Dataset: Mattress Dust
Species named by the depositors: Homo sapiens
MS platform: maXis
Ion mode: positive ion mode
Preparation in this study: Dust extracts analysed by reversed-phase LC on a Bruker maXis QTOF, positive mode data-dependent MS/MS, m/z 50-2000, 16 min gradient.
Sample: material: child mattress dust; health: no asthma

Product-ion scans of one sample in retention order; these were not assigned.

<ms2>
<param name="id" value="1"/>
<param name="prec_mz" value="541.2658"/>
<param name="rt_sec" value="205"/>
<mass_to_charge>233.070 277.093 497.230 541.264</mass_to_charge>
<I>3 3 2 100</I>
</ms2>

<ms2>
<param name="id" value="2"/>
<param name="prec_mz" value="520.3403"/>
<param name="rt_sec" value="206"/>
<mass_to_charge>133.086 177.112 221.138 249.117 271.130 272.131 503.306</mass_to_charge>
<I>34 21 4 14 100 5 7</I>
</ms2>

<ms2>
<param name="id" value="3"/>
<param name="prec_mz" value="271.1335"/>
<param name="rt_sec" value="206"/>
<mass_to_charge>100.991 139.050 145.017 152.058 161.064 163.027 174.072 183.077 189.043 196.084 205.090 207.054 218.099 227.104 233.070 249.117 251.079 271.131</mass_to_charge>
<I>26 27 87 13 49 38 26 24 100 16 23 44 11 36 97 56 28 78</I>
</ms2>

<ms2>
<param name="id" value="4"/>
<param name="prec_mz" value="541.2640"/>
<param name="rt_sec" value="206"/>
<mass_to_charge>293.145 539.264 541.263</mass_to_charge>
<I>4 6 100</I>
</ms2>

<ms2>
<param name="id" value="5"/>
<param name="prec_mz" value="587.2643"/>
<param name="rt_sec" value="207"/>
<mass_to_charge>189.042 207.053 233.070 251.082 277.096 303.112 321.121 347.137 409.174 453.197 497.226 498.233 525.270 541.252 542.256 543.259</mass_to_charge>
<I>5 6 15 18 21 8 9 9 5 5 14 4 4 100 24 9</I>
</ms2>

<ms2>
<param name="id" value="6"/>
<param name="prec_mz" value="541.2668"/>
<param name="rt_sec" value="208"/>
<mass_to_charge>481.264 482.261 539.268 541.263</mass_to_charge>
<I>4 2 28 100</I>
</ms2>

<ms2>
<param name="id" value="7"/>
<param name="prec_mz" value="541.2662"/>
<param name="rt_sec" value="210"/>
<mass_to_charge>246.144 481.267 492.289 539.270 541.263</mass_to_charge>
<I>8 7 4 43 100</I>
</ms2>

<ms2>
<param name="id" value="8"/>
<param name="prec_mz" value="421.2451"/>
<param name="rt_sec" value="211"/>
<mass_to_charge>189.039 419.225 421.242</mass_to_charge>
<I>4 41 100</I>
</ms2>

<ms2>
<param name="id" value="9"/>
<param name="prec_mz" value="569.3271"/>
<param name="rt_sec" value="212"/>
<mass_to_charge>271.130 293.144 294.145</mass_to_charge>
<I>9 100 14</I>
</ms2>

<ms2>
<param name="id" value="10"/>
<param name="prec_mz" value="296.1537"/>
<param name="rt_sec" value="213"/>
<mass_to_charge>100.992 111.039 145.016 149.011 163.028 189.043 190.046 193.065 195.060 207.054 233.070 237.063 251.079 252.085 273.126 277.096 278.101 294.149</mass_to_charge>
<I>34 67 100 36 52 67 35 42 40 71 97 43 35 34 35 48 32 77</I>
</ms2>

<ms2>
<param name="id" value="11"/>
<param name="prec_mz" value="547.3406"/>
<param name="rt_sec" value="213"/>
<mass_to_charge>131.071 133.086 134.089 175.095 177.112 178.115 221.138 293.143</mass_to_charge>
<I>6 100 10 8 43 7 9 4</I>
</ms2>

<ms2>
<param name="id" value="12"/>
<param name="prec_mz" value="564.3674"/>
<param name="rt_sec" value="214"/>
<mass_to_charge>133.086 134.089 175.096 177.112 178.115 221.138 265.165 271.130 293.143 547.333 548.333 564.359</mass_to_charge>
<I>100 10 5 61 7 10 7 4 41 26 9 5</I>
</ms2>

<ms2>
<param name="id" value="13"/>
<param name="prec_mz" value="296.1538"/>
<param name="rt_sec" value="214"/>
<mass_to_charge>111.044 145.016 151.037 163.028 175.056 189.044 190.045 195.061 197.092 207.055 233.071 234.071 237.065 271.128 272.135 278.104 281.085 294.146</mass_to_charge>
<I>64 74 54 69 57 100 63 38 39 42 96 78 43 69 74 44 59 51</I>
</ms2>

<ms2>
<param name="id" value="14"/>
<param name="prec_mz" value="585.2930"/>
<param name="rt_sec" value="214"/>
<mass_to_charge>583.296 585.290</mass_to_charge>
<I>26 100</I>
</ms2>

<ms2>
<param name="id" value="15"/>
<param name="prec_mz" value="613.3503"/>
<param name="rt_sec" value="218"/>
<mass_to_charge>315.157 315.659 316.158 613.351</mass_to_charge>
<I>6 3 1 100</I>
</ms2>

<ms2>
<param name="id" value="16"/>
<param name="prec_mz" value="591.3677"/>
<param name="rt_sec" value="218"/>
<mass_to_charge>131.071 133.086 134.090 175.097 177.112 178.115 221.139 315.157</mass_to_charge>
<I>7 100 10 7 46 4 9 8</I>
</ms2>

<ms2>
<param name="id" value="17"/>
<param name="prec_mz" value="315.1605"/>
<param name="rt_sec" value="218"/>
<mass_to_charge>145.017 152.059 161.065 163.028 174.072 183.077 189.044 196.086 205.092 207.054 218.099 233.071 249.117 251.081 271.131 277.096 293.144 315.157</mass_to_charge>
<I>37 11 21 23 16 17 56 24 11 32 16 76 11 24 17 51 45 100</I>
</ms2>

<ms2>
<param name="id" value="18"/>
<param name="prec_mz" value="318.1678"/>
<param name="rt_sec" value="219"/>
<mass_to_charge>100.991 111.041 145.017 149.012 163.028 175.054 189.042 193.065 207.054 208.054 233.071 234.072 237.061 251.084 277.096 278.098 315.659 316.158</mass_to_charge>
<I>29 39 30 21 26 23 53 30 39 22 69 38 22 43 36 21 100 68</I>
</ms2>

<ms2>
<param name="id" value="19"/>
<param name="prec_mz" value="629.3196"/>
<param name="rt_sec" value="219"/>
<mass_to_charge>337.173 585.285 627.323 629.315</mass_to_charge>
<I>2 2 5 100</I>
</ms2>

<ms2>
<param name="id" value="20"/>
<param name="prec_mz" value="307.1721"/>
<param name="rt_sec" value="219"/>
<mass_to_charge>122.059 129.040 131.062 132.061 133.086 144.071 145.070 147.049 148.050 166.085 173.065 174.070 177.114 188.092 191.078 217.091 261.118 305.146</mass_to_charge>
<I>45 42 53 23 29 100 30 39 34 38 68 27 29 31 59 51 72 25</I>
</ms2>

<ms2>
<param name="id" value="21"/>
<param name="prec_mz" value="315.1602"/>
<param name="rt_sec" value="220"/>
<mass_to_charge>100.991 145.017 161.064 163.027 174.071 183.078 189.043 196.086 205.090 207.054 218.098 233.070 249.116 251.080 271.129 277.096 293.142 315.157</mass_to_charge>
<I>11 34 21 19 20 15 48 12 11 33 19 71 12 23 12 36 41 100</I>
</ms2>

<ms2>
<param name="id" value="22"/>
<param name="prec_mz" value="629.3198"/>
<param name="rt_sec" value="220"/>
<mass_to_charge>585.285 627.321 629.315</mass_to_charge>
<I>2 18 100</I>
</ms2>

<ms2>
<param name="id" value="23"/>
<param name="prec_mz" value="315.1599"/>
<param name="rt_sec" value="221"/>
<mass_to_charge>100.991 139.051 145.016 161.065 163.028 174.071 183.077 189.043 196.085 205.088 207.053 218.100 233.068 251.080 271.131 277.096 293.144 315.156</mass_to_charge>
<I>11 15 41 27 13 10 19 43 22 15 33 15 68 24 16 41 28 100</I>
</ms2>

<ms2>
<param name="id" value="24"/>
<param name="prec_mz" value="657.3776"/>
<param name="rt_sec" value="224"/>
<mass_to_charge>337.171 337.673 657.372</mass_to_charge>
<I>2 1 100</I>
</ms2>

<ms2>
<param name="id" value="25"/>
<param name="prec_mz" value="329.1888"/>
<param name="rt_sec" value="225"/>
<mass_to_charge>131.063 133.085 144.071 145.069 147.057 166.084 173.067 177.112 191.077 202.103 217.092 221.133 243.113 261.122 287.145 305.148</mass_to_charge>
<I>23 100 42 17 15 15 17 67 23 13 28 15 12 20 17 15</I>
</ms2>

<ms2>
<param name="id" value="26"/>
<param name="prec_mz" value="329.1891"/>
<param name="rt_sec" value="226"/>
<mass_to_charge>131.061 133.085 144.072 173.063 177.113 188.097</mass_to_charge>
<I>36 100 79 42 83 40</I>
</ms2>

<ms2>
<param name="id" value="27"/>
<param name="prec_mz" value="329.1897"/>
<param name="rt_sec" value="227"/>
<mass_to_charge>133.086 144.069 177.112 191.082 202.107</mass_to_charge>
<I>100 92 85 44 51</I>
</ms2>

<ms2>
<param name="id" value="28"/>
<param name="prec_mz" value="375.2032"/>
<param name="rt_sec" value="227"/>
<mass_to_charge>331.176 340.178 375.199</mass_to_charge>
<I>4 4 100</I>
</ms2>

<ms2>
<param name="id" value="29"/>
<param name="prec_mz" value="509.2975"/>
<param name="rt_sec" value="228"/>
<mass_to_charge>507.275 509.293</mass_to_charge>
<I>17 100</I>
</ms2>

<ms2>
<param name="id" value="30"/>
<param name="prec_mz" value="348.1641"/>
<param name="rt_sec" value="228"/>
<mass_to_charge>122.059 131.069 133.086 139.030 144.075 166.085 173.071 177.111 210.107 217.099 221.136 245.068 261.127 287.141 301.099 305.144 331.171</mass_to_charge>
<I>15 12 100 13 36 20 12 64 13 16 16 13 11 16 13 11 15</I>
</ms2>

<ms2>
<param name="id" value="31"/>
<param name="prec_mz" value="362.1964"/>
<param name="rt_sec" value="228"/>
<mass_to_charge>111.041 120.047 133.084 145.017 163.028 175.055 189.043 207.054 233.070 234.072 251.080 277.096 278.098 337.672 359.187 359.685 360.185 362.192</mass_to_charge>
<I>4 4 4 7 4 4 11 7 13 4 4 5 5 5 4 28 11 100</I>
</ms2>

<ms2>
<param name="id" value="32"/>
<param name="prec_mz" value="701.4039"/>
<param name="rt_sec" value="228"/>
<mass_to_charge>359.183 701.399</mass_to_charge>
<I>1 100</I>
</ms2>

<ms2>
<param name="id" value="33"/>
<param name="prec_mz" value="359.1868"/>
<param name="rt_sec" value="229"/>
<mass_to_charge>145.017 161.064 163.028 174.071 183.078 189.044 196.085 207.053 218.098 233.070 240.112 251.081 262.123 277.096 321.123 337.170 337.673 359.184</mass_to_charge>
<I>15 8 7 8 8 22 16 14 14 44 10 14 6 28 10 21 9 100</I>
</ms2>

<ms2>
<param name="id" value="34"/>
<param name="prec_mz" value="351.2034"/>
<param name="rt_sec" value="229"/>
<mass_to_charge>122.056 133.086 134.088 144.073 147.050 166.084 177.112 188.098 191.076 199.093 210.109 217.103 221.138 243.122 261.123 303.141 331.173 349.178</mass_to_charge>
<I>16 100 13 34 14 23 90 17 21 14 21 13 17 15 14 15 25 13</I>
</ms2>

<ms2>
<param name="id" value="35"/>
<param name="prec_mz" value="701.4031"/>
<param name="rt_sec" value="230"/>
<mass_to_charge>701.399</mass_to_charge>
<I>100</I>
</ms2>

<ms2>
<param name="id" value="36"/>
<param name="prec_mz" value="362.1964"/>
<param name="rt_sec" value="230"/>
<mass_to_charge>111.043 133.086 144.075 145.018 161.064 163.028 174.071 189.044 190.046 207.054 233.070 234.075 241.114 251.081 277.095 359.682 360.186 362.193</mass_to_charge>
<I>3 4 2 4 3 3 3 6 3 3 10 4 3 3 4 14 7 100</I>
</ms2>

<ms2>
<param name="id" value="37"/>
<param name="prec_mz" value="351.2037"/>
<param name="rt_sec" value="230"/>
<mass_to_charge>122.060 133.087 134.091 144.074 147.053 166.088 173.073 177.112 191.080 217.100 221.139 261.125 287.151 305.151 331.171 347.178 349.181</mass_to_charge>
<I>20 100 13 26 10 12 19 72 12 18 25 13 16 13 24 13 16</I>
</ms2>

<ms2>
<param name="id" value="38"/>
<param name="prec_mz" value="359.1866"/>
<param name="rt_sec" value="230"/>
<mass_to_charge>145.017 161.064 163.028 174.073 183.078 189.043 196.085 207.054 218.101 233.070 240.111 251.080 277.097 315.158 321.121 337.170 337.672 359.184</mass_to_charge>
<I>16 13 10 12 9 27 13 15 11 42 15 14 35 8 15 24 8 100</I>
</ms2>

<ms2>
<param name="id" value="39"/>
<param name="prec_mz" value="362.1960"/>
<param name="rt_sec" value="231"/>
<mass_to_charge>111.038 144.075 145.016 171.064 177.112 188.915 189.040 207.053 233.071 234.069 240.115 277.098 287.146 322.126 337.660 359.684 360.187 362.191</mass_to_charge>
<I>3 2 3 2 3 2 3 4 2 4 2 4 3 3 3 8 9 100</I>
</ms2>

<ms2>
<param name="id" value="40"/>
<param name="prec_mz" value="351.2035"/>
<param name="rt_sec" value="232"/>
<mass_to_charge>133.086 144.076 173.073 177.111 188.100 217.099 261.125 349.183</mass_to_charge>
<I>100 31 18 90 21 19 23 33</I>
</ms2>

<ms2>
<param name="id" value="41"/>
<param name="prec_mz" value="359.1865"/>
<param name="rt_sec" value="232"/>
<mass_to_charge>133.085 145.017 161.062 174.072 177.112 189.043 196.085 207.054 218.098 233.070 240.113 251.082 277.096 315.155 321.121 337.169 337.670 359.182</mass_to_charge>
<I>17 16 12 10 12 19 12 13 14 31 10 19 18 9 10 23 12 100</I>
</ms2>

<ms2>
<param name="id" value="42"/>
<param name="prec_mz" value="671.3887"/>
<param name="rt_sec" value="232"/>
<mass_to_charge>669.360 671.383</mass_to_charge>
<I>3 100</I>
</ms2>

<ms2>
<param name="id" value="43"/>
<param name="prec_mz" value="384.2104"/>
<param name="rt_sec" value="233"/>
<mass_to_charge>111.042 133.086 145.016 163.027 174.071 177.110 189.041 196.085 207.053 233.070 234.074 251.080 277.094 360.186 381.195 381.696 382.199 384.206</mass_to_charge>
<I>2 2 2 1 2 2 2 1 1 4 1 1 2 1 1 6 4 100</I>
</ms2>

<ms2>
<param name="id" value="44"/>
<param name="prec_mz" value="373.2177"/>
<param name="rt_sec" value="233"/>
<mass_to_charge>131.066 133.085 134.088 144.074 166.087 177.112 178.114 199.095 217.098 221.139 261.128 265.162 287.143 303.139 305.150 331.178 347.165 349.176</mass_to_charge>
<I>9 100 9 42 17 77 8 7 19 14 14 7 13 10 11 12 7 9</I>
</ms2>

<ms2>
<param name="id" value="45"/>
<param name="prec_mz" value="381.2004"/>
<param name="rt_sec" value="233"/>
<mass_to_charge>133.085 145.017 161.063 163.027 174.071 183.077 189.043 196.085 207.053 218.098 233.069 240.111 251.079 262.125 277.095 321.123 359.182 381.196</mass_to_charge>
<I>9 10 7 6 9 6 21 14 9 10 28 10 12 7 16 9 22 100</I>
</ms2>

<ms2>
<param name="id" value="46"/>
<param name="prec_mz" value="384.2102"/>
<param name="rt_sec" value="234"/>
<mass_to_charge>111.041 133.085 144.077 145.017 177.111 189.042 233.068 234.073 237.069 245.074 277.094 321.123 338.166 359.682 381.191 381.698 382.196 384.205</mass_to_charge>
<I>1 2 1 1 2 1 2 1 1 1 1 1 1 2 1 4 2 100</I>
</ms2>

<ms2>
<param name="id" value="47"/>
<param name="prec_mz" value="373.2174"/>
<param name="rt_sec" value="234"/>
<mass_to_charge>102.068 117.092 122.060 133.085 144.077 145.077 166.086 173.069 177.111 178.114 188.100 199.091 217.097 221.137 245.070 259.119 291.034 331.175</mass_to_charge>
<I>16 10 10 100 16 11 22 11 91 13 14 17 11 20 19 10 15 20</I>
</ms2>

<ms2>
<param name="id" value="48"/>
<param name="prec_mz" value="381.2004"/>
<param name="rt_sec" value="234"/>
<mass_to_charge>133.086 145.015 161.063 174.071 177.112 189.043 196.085 207.053 218.098 233.069 240.110 251.080 259.085 277.096 321.123 359.184 359.684 381.196</mass_to_charge>
<I>10 8 9 11 8 19 13 10 18 22 9 13 8 19 8 13 8 100</I>
</ms2>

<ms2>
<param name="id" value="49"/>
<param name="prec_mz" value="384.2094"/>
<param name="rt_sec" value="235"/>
<mass_to_charge>133.085 146.018 189.043 196.086 207.055 209.050 227.056 233.071 245.068 261.126 263.083 277.100 321.118 359.686 381.696 382.200 382.700 384.205</mass_to_charge>
<I>3 1 2 2 2 1 2 2 2 1 1 3 2 2 6 3 2 100</I>
</ms2>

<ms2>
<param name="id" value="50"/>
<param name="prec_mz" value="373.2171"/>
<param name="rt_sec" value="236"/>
<mass_to_charge>131.058 133.085 135.098 144.076 166.087 177.111 215.092 243.123 327.053 331.172</mass_to_charge>
<I>17 93 17 53 25 100 21 17 18 20</I>
</ms2>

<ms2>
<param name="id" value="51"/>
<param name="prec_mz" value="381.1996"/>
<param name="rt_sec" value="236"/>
<mass_to_charge>133.086 145.017 161.065 174.072 177.114 189.043 196.085 207.054 218.097 233.069 240.112 251.079 262.127 277.094 284.141 321.121 359.184 381.197</mass_to_charge>
<I>15 11 10 11 9 22 16 14 13 41 18 19 10 26 10 13 29 100</I>
</ms2>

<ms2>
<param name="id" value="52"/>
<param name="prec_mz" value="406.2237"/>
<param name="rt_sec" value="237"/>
<mass_to_charge>133.086 152.057 177.113 189.044 207.055 231.051 233.069 234.073 251.077 277.096 287.144 365.151 381.704 403.210 403.711 404.212 404.714 406.221</mass_to_charge>
<I>1 1 2 1 1 1 2 1 1 1 1 1 1 2 4 3 1 100</I>
</ms2>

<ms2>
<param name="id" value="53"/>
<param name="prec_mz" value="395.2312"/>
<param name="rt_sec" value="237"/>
<mass_to_charge>131.070 133.086 144.075 145.073 166.087 177.112 178.115 199.093 221.136 261.124 287.150 303.142 331.173 347.170 375.199 376.197 391.196 393.206</mass_to_charge>
<I>12 100 36 6 21 85 8 7 17 10 8 6 15 7 7 7 13 11</I>
</ms2>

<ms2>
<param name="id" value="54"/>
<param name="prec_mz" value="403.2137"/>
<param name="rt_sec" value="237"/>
<mass_to_charge>133.086 144.076 145.016 174.072 177.112 189.044 196.084 207.054 218.100 233.069 240.111 251.081 262.127 277.096 321.122 381.194 381.698 403.210</mass_to_charge>
<I>13 7 9 8 9 12 11 7 9 23 8 8 6 16 7 13 7 100</I>
</ms2>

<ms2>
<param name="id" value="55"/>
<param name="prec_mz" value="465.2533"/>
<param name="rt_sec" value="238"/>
<mass_to_charge>189.045 233.070 305.162 317.158 349.182 393.205 403.209 405.205 422.190 437.236 449.239 462.240 462.745 463.245 463.745 465.250</mass_to_charge>
<I>4 4 3 2 3 3 3 3 4 5 4 15 14 6 3 100</I>
</ms2>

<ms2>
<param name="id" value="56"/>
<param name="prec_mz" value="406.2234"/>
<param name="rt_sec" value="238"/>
<mass_to_charge>111.042 133.085 144.077 145.015 177.114 189.043 196.085 207.053 221.139 233.070 262.124 277.089 321.128 403.205 403.712 404.211 404.707 406.219</mass_to_charge>
<I>1 1 1 1 1 1 1 1 1 1 1 1 1 1 3 2 1 100</I>
</ms2>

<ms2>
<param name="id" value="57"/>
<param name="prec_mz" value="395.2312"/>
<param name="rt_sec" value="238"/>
<mass_to_charge>131.066 133.085 134.090 144.076 166.087 173.067 177.112 178.114 191.078 199.094 217.099 221.139 243.116 259.109 305.160 331.171 375.193 391.195</mass_to_charge>
<I>10 100 10 40 20 13 88 8 8 14 11 30 14 11 11 19 10 15</I>
</ms2>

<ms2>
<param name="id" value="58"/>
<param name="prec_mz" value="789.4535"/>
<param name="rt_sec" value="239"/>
<mass_to_charge>789.446</mass_to_charge>
<I>100</I>
</ms2>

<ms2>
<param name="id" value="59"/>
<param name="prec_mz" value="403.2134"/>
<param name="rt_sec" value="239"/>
<mass_to_charge>133.086 144.077 161.065 174.071 177.113 189.042 196.085 207.053 218.099 233.070 240.112 251.080 277.094 293.144 321.121 381.196 381.697 403.210</mass_to_charge>
<I>20 11 8 13 11 11 16 11 10 22 13 12 17 8 9 11 9 100</I>
</ms2>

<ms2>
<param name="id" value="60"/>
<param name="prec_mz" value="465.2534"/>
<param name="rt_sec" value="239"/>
<mass_to_charge>211.087 305.151 422.187 440.732 462.239 462.738 463.254 463.748 465.251</mass_to_charge>
<I>7 6 7 7 7 21 9 6 100</I>
</ms2>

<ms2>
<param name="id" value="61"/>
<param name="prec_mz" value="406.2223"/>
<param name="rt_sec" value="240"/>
<mass_to_charge>111.043 133.086 144.074 145.018 177.113 189.039 207.049 214.918 233.070 278.104 321.119 381.203 381.711 382.199 393.216 403.712 404.210 406.218</mass_to_charge>
<I>1 2 1 1 2 1 1 1 3 1 1 1 1 1 1 4 2 100</I>
</ms2>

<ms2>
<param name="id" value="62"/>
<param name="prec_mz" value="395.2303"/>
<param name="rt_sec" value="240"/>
<mass_to_charge>133.086 144.076 166.084 177.113 199.091 217.100 221.137 261.132 287.145</mass_to_charge>
<I>100 69 51 73 34 44 42 23 22</I>
</ms2>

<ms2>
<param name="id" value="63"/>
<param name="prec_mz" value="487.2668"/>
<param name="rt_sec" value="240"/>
<mass_to_charge>145.015 233.068 251.080 349.182 361.185 393.210 394.213 405.205 437.234 449.237 462.237 462.744 481.260 484.254 484.753 485.257 485.756 487.263</mass_to_charge>
<I>1 2 2 3 2 4 2 4 3 4 2 2 4 11 13 4 3 100</I>
</ms2>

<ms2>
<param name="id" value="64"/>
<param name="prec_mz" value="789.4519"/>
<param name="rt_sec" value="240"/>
<mass_to_charge>787.412 789.445</mass_to_charge>
<I>1 100</I>
</ms2>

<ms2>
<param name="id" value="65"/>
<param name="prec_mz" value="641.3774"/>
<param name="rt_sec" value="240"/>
<mass_to_charge>639.364 641.373</mass_to_charge>
<I>3 100</I>
</ms2>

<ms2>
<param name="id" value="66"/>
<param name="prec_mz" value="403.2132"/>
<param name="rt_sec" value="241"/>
<mass_to_charge>133.086 144.078 163.027 174.074 177.111 189.041 196.084 218.094 221.138 233.068 240.112 251.075 277.093 284.134 321.118 381.193 381.694 403.209</mass_to_charge>
<I>31 14 11 13 20 8 13 14 10 32 11 16 22 14 9 34 10 100</I>
</ms2>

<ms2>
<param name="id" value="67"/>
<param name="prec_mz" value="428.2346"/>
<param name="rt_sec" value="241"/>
<mass_to_charge>133.085 144.075 166.088 177.110 189.044 221.139 233.069 234.073 251.080 277.096 321.123 403.208 404.213 425.223 425.724 426.221 426.727 428.233</mass_to_charge>
<I>2 1 1 2 1 1 2 1 1 1 1 1 1 3 4 2 1 100</I>
</ms2>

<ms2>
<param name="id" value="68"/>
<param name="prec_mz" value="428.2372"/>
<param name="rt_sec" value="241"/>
<mass_to_charge>133.086 144.075 145.018 166.090 177.111 178.115 189.042 233.068 234.073 240.110 277.094 321.126 403.704 425.222 425.725 426.224 426.725 428.231</mass_to_charge>
<I>2 1 1 1 2 1 1 1 1 1 1 1 1 1 4 2 1 100</I>
</ms2>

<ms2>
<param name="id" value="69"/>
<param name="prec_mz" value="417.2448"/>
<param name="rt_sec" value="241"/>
<mass_to_charge>124.086 133.086 134.088 144.074 166.087 177.111 178.115 217.099 221.136 261.125 262.123 287.147 305.155 331.174 347.165 375.201 391.193 393.204</mass_to_charge>
<I>9 100 20 70 25 92 12 8 24 10 10 11 9 14 14 15 10 7</I>
</ms2>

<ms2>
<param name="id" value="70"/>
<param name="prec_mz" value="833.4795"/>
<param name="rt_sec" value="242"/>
<mass_to_charge>177.120 833.470</mass_to_charge>
<I>1 100</I>
</ms2>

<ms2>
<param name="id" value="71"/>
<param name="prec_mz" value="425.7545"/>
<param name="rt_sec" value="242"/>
<mass_to_charge>133.085 144.075 145.017 152.058 174.071 177.112 189.043 196.084 207.052 218.098 233.068 240.109 262.125 277.097 303.115 347.138 403.209 403.712</mass_to_charge>
<I>90 70 36 28 50 72 61 83 40 62 87 67 28 86 31 25 100 25</I>
</ms2>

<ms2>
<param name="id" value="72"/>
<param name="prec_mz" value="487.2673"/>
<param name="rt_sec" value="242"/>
<mass_to_charge>233.067 277.096 349.184 361.183 393.204 405.205 437.237 444.195 462.235 462.743 481.259 484.254 484.753 485.247 487.262</mass_to_charge>
<I>3 5 2 3 4 2 5 3 2 2 3 15 12 6 100</I>
</ms2>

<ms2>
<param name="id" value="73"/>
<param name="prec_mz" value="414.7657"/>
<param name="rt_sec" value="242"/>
<mass_to_charge>131.069 133.087 144.075 166.088 177.110 188.094 199.094 211.071 221.133 251.094 287.144 305.152 331.174 375.196 391.195 393.197 413.224</mass_to_charge>
<I>13 100 22 18 65 10 16 12 16 9 10 15 17 18 9 13 16</I>
</ms2>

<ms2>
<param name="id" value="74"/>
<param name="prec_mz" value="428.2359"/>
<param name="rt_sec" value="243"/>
<mass_to_charge>133.086 144.078 145.018 177.108 189.044 207.056 221.139 233.072 277.093 278.088 303.108 403.697 409.181 425.222 425.722 426.224 426.723 428.230</mass_to_charge>
<I>2 1 1 1 1 1 1 1 1 1 1 1 1 1 4 2 1 100</I>
</ms2>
